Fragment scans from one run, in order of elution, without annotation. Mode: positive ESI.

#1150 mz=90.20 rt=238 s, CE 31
[58.21,4%] | [59.05,2%] | [61.61,19%] | [62.23,15%] | [72.14,100%] | [73.12,12%]

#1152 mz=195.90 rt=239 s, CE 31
[133.08,3%] | [134.13,3%] | [135.12,4%] | [137.06,3%] | [138.13,2%] | [149.16,3%]
[150.14,3%] | [151.07,3%] | [154.17,6%] | [163.22,21%] | [164.00,100%] | [167.09,2%]
[177.06,10%] | [178.06,11%] | [179.15,3%]

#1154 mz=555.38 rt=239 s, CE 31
[177.10,6%] | [199.12,5%] | [207.40,5%] | [221.05,14%] | [229.67,12%] | [242.99,5%]
[251.79,20%] | [265.08,7%] | [273.48,20%] | [295.44,14%] | [309.04,6%] | [317.45,10%]
[339.38,5%] | [494.34,5%] | [502.67,14%] | [503.34,5%] | [524.84,20%] | [538.24,100%]

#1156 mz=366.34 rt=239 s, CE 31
[246.31,2%] | [264.21,9%] | [292.24,4%] | [293.26,7%] | [305.30,5%] | [320.28,100%]
[321.30,21%] | [322.28,8%]

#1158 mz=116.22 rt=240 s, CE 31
[70.09,100%] | [84.07,13%]

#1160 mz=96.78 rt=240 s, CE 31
[54.74,20%] | [55.37,21%] | [69.08,100%] | [70.01,10%] | [79.07,61%] | [96.96,3%]

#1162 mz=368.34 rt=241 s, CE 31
[264.26,3%] | [265.22,7%] | [293.25,5%] | [294.28,6%] | [306.30,4%] | [321.22,100%]
[322.29,14%] | [323.30,8%]

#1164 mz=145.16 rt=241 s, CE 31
[85.11,100%] | [86.08,7%] | [99.18,4%] | [103.15,5%] | [127.07,48%]

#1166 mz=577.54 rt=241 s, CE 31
[177.04,6%] | [199.13,7%] | [207.48,8%] | [221.19,14%] | [229.68,21%] | [243.00,6%]
[251.64,22%] | [265.19,9%] | [273.50,17%] | [295.45,19%] | [309.00,6%] | [317.31,11%]
[405.60,7%] | [515.48,6%] | [524.93,19%] | [537.99,6%] | [546.95,19%] | [560.28,100%]

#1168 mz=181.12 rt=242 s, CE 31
[132.22,3%] | [133.14,62%] | [134.14,100%] | [135.10,20%] | [148.99,16%] | [162.03,4%]
[163.07,4%]

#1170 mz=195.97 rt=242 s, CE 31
[134.17,4%] | [135.16,3%] | [137.13,4%] | [151.06,2%] | [154.07,4%] | [163.31,17%]
[164.01,100%] | [177.08,8%] | [178.05,6%] | [179.05,3%]

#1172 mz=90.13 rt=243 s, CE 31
[61.46,13%] | [62.19,12%] | [72.12,100%] | [73.22,9%]

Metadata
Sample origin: Rattus norvegicus
MS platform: Thermo Q Exactive Orbitrap
Material: brain tissue
Method: positive mode, reversed phase C18-PFP
This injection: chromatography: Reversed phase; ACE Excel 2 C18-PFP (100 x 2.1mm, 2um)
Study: Cocaine administration and withdrawal
